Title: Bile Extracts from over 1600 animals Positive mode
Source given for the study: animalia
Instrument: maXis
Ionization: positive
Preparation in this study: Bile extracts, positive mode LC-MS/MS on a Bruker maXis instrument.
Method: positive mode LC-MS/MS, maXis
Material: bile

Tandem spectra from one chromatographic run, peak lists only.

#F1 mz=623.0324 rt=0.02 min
125.993	4
287.947	5
289.944	6
290.925	5
291.938	5
329.956	4
331.951	11
333.949	5
351.961	9
373.967	4
393.970	19
413.977	15
415.972	13
455.986	18
457.982	6
475.993	19
477.987	39
478.988	5
540.006	96
541.006	11
558.017	31
623.032	100

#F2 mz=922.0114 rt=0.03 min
677.981	5
922.012	100

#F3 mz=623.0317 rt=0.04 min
287.948	4
289.942	5
331.954	11
333.950	5
351.959	8
353.954	5
373.965	4
393.973	22
413.974	13
415.973	13
455.987	19
457.984	6
475.990	23
477.988	39
478.989	5
540.007	100
541.005	15
558.016	37
559.018	4
623.032	94

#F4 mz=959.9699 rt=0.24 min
158.966	22
190.918	5
226.952	100
242.924	42
255.970	5
258.902	5
294.941	7
305.959	9
362.867	5
362.926	25
378.906	9
384.975	5
430.912	30
446.894	17
498.901	11
514.866	5
525.912	5
566.888	12
624.824	5
702.865	10
770.842	6
838.847	6

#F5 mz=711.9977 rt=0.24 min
106.949	10
122.928	9
158.965	31
169.988	81
174.937	7
185.962	16
226.951	74
232.898	36
234.898	13
237.974	41
242.925	51
243.933	8
244.926	8
305.959	100
307.957	7
352.890	7
362.925	24
368.871	8
420.901	8
430.910	11
441.938	9
446.879	8

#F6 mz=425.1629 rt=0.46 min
135.008	15
156.074	4
184.980	6
188.078	5
190.980	4
202.067	7
202.996	4
203.056	22
204.066	8
206.014	6
206.039	4
227.996	5
245.102	100
246.097	9
281.058	8
308.042	5

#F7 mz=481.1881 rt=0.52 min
163.002	15
174.025	6
181.010	6
199.022	75
200.025	6
217.040	6
220.029	5
245.099	100
246.106	9
259.079	66
260.080	14
261.116	6
286.126	5

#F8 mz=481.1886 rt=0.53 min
163.001	21
174.024	5
181.000	6
199.021	82
200.020	6
217.035	6
241.072	5
244.065	5
245.045	6
245.097	100
246.102	12
259.027	6
259.079	64
260.065	5
261.073	8
262.064	13
263.114	6

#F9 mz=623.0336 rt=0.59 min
247.932	5
269.934	5
274.932	5
288.937	5
289.943	11
290.922	5
291.938	6
309.955	5
331.955	14
351.960	6
393.904	5
393.972	21
413.983	15
415.972	14
455.985	22
457.985	7
475.995	28
477.991	45
540.005	100
541.012	10
558.020	34
623.034	87

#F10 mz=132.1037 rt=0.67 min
103.031	4
103.055	11
104.060	6
128.048	5
130.040	5
130.067	100

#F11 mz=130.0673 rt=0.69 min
103.056	20
104.057	3
128.050	9
130.069	100

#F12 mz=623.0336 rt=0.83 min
204.975	5
289.944	7
329.961	5
331.954	12
333.957	4
351.962	9
353.950	5
373.959	5
393.972	26
395.967	6
413.977	15
415.973	14
455.988	19
457.985	8
475.995	25
477.986	40
478.980	6
540.008	100
541.009	14
558.015	35
559.022	5
623.032	85

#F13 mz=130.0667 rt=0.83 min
103.049	10
104.060	5
128.046	4
130.068	100

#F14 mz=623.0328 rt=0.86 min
125.994	5
269.936	5
289.943	8
309.952	5
329.959	5
331.951	11
351.960	9
352.945	5
353.953	8
393.970	22
395.968	6
413.977	16
415.968	13
455.985	20
457.987	8
475.993	22
477.990	33
478.985	5
540.007	100
541.011	11
558.018	28
623.034	86

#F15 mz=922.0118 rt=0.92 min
214.033	3
433.968	4
790.007	4
792.037	3
922.013	100

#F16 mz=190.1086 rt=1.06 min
102.041	5
116.052	18
144.042	14
162.058	100
163.059	17

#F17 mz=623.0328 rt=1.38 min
287.948	5
289.938	6
331.952	13
333.951	5
351.961	9
353.952	6
373.965	6
393.970	27
395.966	6
413.974	14
415.972	14
455.983	16
457.988	7
475.994	21
477.989	39
478.988	6
540.006	100
541.009	14
558.019	31
623.031	97

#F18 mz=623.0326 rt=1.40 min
287.947	5
289.940	8
290.927	7
291.940	6
329.961	6
331.949	11
351.960	10
353.956	6
393.966	24
395.971	6
413.976	16
415.976	18
455.989	22
457.982	9
475.994	23
477.990	42
478.975	6
540.006	100
541.008	12
558.015	35
559.016	5
623.032	93

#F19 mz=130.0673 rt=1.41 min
102.037	4
103.040	11
103.057	21
130.067	100

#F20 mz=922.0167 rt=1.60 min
224.031	3
301.141	4
317.999	3
325.069	3
511.039	3
521.135	3
790.002	3
922.013	100

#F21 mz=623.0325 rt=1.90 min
125.993	5
287.948	5
289.945	7
290.924	5
331.953	13
333.951	6
351.961	12
353.956	7
393.972	22
413.975	17
415.970	12
455.989	20
457.984	5
475.995	22
477.990	48
478.991	5
539.887	5
540.006	100
541.009	12
558.017	37
559.019	5
623.032	97

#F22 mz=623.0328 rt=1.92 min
287.949	6
289.942	8
290.927	5
311.950	5
331.952	15
333.954	5
351.960	8
373.966	5
393.970	23
395.969	5
413.976	19
415.972	15
455.986	18
457.982	5
475.994	25
477.987	39
478.982	7
540.007	100
541.009	12
558.018	36
559.021	5
623.032	97

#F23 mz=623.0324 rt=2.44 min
287.949	5
289.942	8
290.926	7
309.951	6
329.956	6
331.953	10
351.959	10
353.953	8
373.961	6
393.970	26
395.963	5
411.980	6
413.977	17
415.971	15
455.987	23
457.979	9
475.993	21
477.989	43
540.005	100
541.009	16
558.016	36
623.031	100

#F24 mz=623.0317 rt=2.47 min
287.947	5
289.942	9
311.950	4
331.952	13
333.949	5
351.960	8
373.969	6
391.979	5
393.971	21
395.966	5
413.976	16
415.973	14
455.988	18
457.980	7
475.994	22
477.991	36
478.990	5
540.006	100
541.005	13
558.016	32
559.021	4
623.031	86

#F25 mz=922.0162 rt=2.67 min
301.076	96
302.039	4
302.073	16
303.068	7
789.948	4
922.011	100

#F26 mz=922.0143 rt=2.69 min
146.072	5
223.138	3
301.042	16
301.074	70
302.068	9
303.067	7
306.943	3
310.077	3
444.178	3
453.191	3
485.479	4
531.148	3
643.986	3
922.013	100

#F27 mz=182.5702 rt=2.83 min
136.054	21
137.058	12
148.053	19
149.050	16
152.058	21
154.063	15
155.063	16
161.055	47
163.068	100
164.060	18
168.079	11
169.085	15
173.053	12
174.062	27
175.066	70
176.074	19
177.081	13

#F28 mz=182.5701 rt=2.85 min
102.055	17
135.046	16
135.067	15
136.057	56
148.054	41
154.065	16
155.062	17
160.062	18
161.028	27
161.055	81
163.038	22
163.068	100
173.057	18
174.041	24
174.074	19
175.067	62
176.078	27

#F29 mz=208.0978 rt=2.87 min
103.056	12
120.084	100
121.083	10

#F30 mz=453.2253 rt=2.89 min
121.104	16
126.025	38
127.026	8
139.115	31
144.105	9
162.112	9
185.120	23
203.128	60
204.131	7
241.138	13
242.143	8
269.126	18
274.115	16
275.101	10
287.146	17
292.123	16
327.201	12
327.227	23
328.209	100
329.216	17
437.201	7
453.222	65

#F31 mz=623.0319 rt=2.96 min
125.993	5
287.949	5
289.946	9
291.943	6
309.951	5
331.952	11
351.962	9
353.955	5
391.977	5
393.968	24
413.975	18
415.972	14
455.987	19
457.984	7
475.992	22
477.990	42
478.979	5
540.006	100
541.009	13
558.017	33
559.021	5
623.031	89

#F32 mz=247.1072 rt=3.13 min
117.059	9
118.067	24
130.063	39
132.081	29
142.068	20
143.075	11
144.042	8
144.084	35
146.027	8
146.063	96
147.066	18
154.075	14
156.077	8
158.088	17
159.094	100
160.084	20
162.056	8
170.060	40
188.074	87
189.070	12
190.043	8
201.104	9

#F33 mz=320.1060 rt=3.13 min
136.076	50
164.065	57
169.075	35
213.081	24
213.103	31
214.088	24
217.009	30
217.038	76
226.073	63
227.116	34
229.097	39
235.050	51
240.092	38
241.088	69
242.096	26
255.110	59
256.099	95
257.072	100
275.076	64
284.097	24
302.062	31
302.095	91

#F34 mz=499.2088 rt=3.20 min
144.102	11
145.100	11
148.007	100
195.119	9
213.162	12
251.184	9
257.112	11
269.192	23
287.202	26
314.131	11
315.123	20
321.203	35
322.207	12
323.178	9
323.215	22
338.075	10
338.099	16
340.126	10
356.115	11
370.111	8
440.143	16
499.210	10

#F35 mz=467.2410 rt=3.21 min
126.024	29
135.120	17
144.103	17
153.131	36
163.112	7
181.124	10
185.137	6
199.134	14
217.142	58
218.149	6
255.121	6
255.161	21
260.127	6
283.155	6
288.126	39
293.175	7
301.160	19
306.127	8
341.239	16
342.224	100
343.224	14
467.241	60

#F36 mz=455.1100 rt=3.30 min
165.093	38
238.040	18
255.114	5
261.066	15
279.078	100
280.080	12
321.093	7
437.099	4
455.113	9

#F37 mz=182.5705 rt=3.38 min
134.054	17
135.057	13
136.057	20
139.057	14
148.053	31
154.065	22
155.062	15
157.079	17
161.055	52
163.029	11
163.066	100
164.066	17
172.048	11
174.060	25
175.044	21
175.072	59
176.083	12

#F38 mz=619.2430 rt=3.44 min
241.098	6
255.112	100
256.117	14
257.126	7
283.108	14
301.118	74
302.117	14
303.124	4
331.955	6
351.960	4
393.969	10
413.977	8
415.967	6
455.988	8
475.991	11
477.988	19
540.006	51
541.007	4
558.012	19

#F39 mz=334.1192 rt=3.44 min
162.056	7
202.085	4
210.089	7
217.041	15
227.121	12
228.101	10
229.097	14
230.049	12
230.093	3
235.051	7
244.100	4
245.072	6
248.054	5
255.066	7
255.109	3
256.095	5
269.130	3
270.112	4
271.099	5
316.109	21
317.107	5
334.117	100

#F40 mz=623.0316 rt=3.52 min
125.993	4
255.113	8
289.944	8
301.115	5
331.954	13
351.960	7
353.960	5
373.964	6
393.969	23
395.967	5
413.978	16
415.970	14
455.987	23
457.987	7
475.992	25
477.991	44
478.988	6
540.005	100
541.010	13
558.017	36
559.021	4
623.031	96

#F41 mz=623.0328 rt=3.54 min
125.994	5
287.946	4
289.942	7
290.927	5
331.956	9
351.960	7
353.957	5
371.966	4
393.970	22
395.968	4
413.978	11
415.973	14
455.989	17
457.986	5
475.994	22
477.988	37
540.007	100
541.012	13
558.016	31
623.030	94

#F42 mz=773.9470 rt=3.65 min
337.252	14
462.266	100
463.270	30
464.268	8
480.276	43
481.280	13
498.287	30
499.290	8
516.297	11

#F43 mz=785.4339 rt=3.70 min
337.252	20
338.253	5
462.266	100
463.269	33
464.267	10
480.277	32
481.279	12
484.236	10
485.235	5
498.288	14
499.291	5
516.301	5
538.278	6

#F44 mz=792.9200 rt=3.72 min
337.251	17
338.255	5
462.265	100
463.268	31
464.266	9
480.276	34
481.281	10
498.286	16
499.289	5
500.214	12
516.299	4
518.223	4
554.245	6

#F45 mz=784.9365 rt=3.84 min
319.244	4
337.251	20
338.253	6
395.258	4
413.266	6
462.267	100
463.271	25
464.266	9
480.277	31
481.282	11
484.243	5
498.285	20
499.294	6
502.258	7
516.298	8
520.271	18
521.271	4
538.280	67
539.285	21
540.282	8

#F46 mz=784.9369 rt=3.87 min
337.250	19
338.255	5
413.263	4
462.265	100
463.271	31
464.266	9
480.277	39
481.280	11
482.284	4
484.249	5
498.288	21
499.291	6
502.258	11
516.295	6
520.268	20
521.273	8
538.282	73
539.281	25
540.278	7

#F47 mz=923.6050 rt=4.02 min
319.242	5
337.250	22
338.256	6
354.278	20
355.278	7
372.290	12
408.310	5
462.266	100
463.270	33
464.265	7
480.277	35
481.282	11
498.284	16
499.289	6
516.300	6
922.017	14

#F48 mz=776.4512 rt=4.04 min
337.251	16
338.256	4
462.266	100
463.269	31
464.267	9
480.276	42
481.279	13
482.277	4
498.287	26
499.290	8
516.297	10

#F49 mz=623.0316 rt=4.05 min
269.938	4
287.949	5
289.944	8
290.925	5
291.939	5
331.954	12
351.962	11
353.952	4
373.965	4
393.970	22
413.977	14
415.970	15
455.986	22
457.984	7
475.992	24
477.990	45
478.986	5
540.006	100
541.009	12
558.016	32
559.023	4
623.031	95

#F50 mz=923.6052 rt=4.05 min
227.145	4
337.247	20
338.255	7
354.278	15
355.288	6
372.291	13
462.165	4
462.265	100
463.271	24
464.273	8
480.278	34
481.277	10
498.288	16
499.285	5
516.295	5
922.012	79

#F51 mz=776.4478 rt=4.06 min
337.251	16
338.256	4
462.266	100
463.269	30
464.268	9
480.276	43
481.279	14
482.278	5
498.286	27
499.290	8
516.297	10

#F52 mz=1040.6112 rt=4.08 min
337.254	8
462.267	71
463.270	26
464.268	12
480.275	72
481.282	25
482.277	10
483.279	5
498.288	85
499.293	26
500.291	12
516.298	60
517.305	17
518.303	8
520.272	8
533.323	5
538.280	100
539.283	26
540.284	8
1031.597	57
1032.600	39
1033.601	14

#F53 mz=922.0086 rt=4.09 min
337.253	23
338.253	6
462.266	100
463.268	24
480.276	27
481.275	4
498.291	12
922.014	31

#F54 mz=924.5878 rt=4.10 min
337.251	23
338.256	6
462.265	100
463.270	31
464.268	7
480.277	31
481.279	9
498.289	13
499.292	4
922.013	13

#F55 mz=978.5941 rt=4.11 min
337.254	10
462.266	100
463.271	32
464.275	8
480.277	82
481.277	27
482.277	7
498.289	78
499.286	23
500.288	10
516.299	51
517.300	19

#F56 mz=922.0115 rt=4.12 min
319.240	5
337.252	19
338.257	4
462.266	100
463.270	20
464.272	4
480.277	26
481.283	5
498.287	10
922.016	22

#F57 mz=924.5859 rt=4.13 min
319.242	5
337.251	21
338.248	5
462.267	100
463.270	32
464.272	8
480.277	31
481.280	8
498.283	10
922.014	31
923.028	7

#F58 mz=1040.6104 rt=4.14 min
337.250	6
462.266	89
463.269	27
464.269	9
480.279	73
481.282	24
482.277	10
498.287	87
499.291	23
500.287	8
501.294	5
516.297	56
517.300	15
518.303	7
520.273	7
538.281	100
539.284	30
540.279	9
1031.596	60
1032.598	38
1033.608	14
1034.602	6

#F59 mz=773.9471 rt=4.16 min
337.251	15
462.266	100
463.269	30
464.267	8
480.277	45
481.281	13
482.278	4
498.286	29
499.290	9
516.297	11

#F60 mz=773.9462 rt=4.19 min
337.252	15
338.255	4
462.266	100
463.270	32
464.267	9
480.277	45
481.280	13
498.288	30
499.291	8
516.299	11

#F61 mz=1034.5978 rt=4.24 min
337.251	13
462.266	100
463.269	32
464.266	10
480.276	49
481.280	16
482.277	5
498.287	33
499.290	11
516.298	12
1031.594	5

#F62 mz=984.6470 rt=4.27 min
273.222	7
283.243	6
337.253	17
379.298	11
397.307	19
398.316	7
415.320	18
416.324	5
433.333	14
451.334	5
462.267	100
463.268	42
464.271	14
469.349	29
470.352	9
480.277	48
481.278	16
482.276	6
498.287	24
499.288	8
516.293	11
538.282	7

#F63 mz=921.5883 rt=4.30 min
337.251	18
338.254	5
388.283	7
406.295	8
462.266	100
463.270	32
464.267	8
480.277	36
481.283	11
498.289	17
499.290	6
516.297	4
